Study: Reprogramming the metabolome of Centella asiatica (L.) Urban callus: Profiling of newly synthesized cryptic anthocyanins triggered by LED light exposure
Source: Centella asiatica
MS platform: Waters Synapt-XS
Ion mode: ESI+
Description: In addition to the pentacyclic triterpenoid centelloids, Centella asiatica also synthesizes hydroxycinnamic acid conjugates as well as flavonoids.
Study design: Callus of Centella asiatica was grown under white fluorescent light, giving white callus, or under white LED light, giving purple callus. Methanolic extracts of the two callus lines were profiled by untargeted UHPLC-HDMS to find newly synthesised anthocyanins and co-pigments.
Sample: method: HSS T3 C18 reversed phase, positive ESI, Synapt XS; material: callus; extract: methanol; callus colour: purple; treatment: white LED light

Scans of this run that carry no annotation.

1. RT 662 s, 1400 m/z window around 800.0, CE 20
177.0645 68
177.0729 100
177.0856 45

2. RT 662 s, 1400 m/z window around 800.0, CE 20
177.0686 100

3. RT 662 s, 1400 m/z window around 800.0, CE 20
177.0679 100

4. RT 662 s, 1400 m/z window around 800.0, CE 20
177.0720 100

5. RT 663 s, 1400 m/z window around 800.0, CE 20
177.0729 100

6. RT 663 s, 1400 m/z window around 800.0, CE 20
177.0666 100

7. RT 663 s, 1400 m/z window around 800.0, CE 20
177.0710 100

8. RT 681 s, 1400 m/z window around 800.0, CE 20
173.1713 100

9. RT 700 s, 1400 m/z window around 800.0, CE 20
311.2407 100
311.2621 58

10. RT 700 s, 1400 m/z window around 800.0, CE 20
311.2449 100
311.2617 34

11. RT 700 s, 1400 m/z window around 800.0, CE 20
311.2380 100
311.2552 58

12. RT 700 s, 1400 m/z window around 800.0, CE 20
311.2427 100
311.2605 85
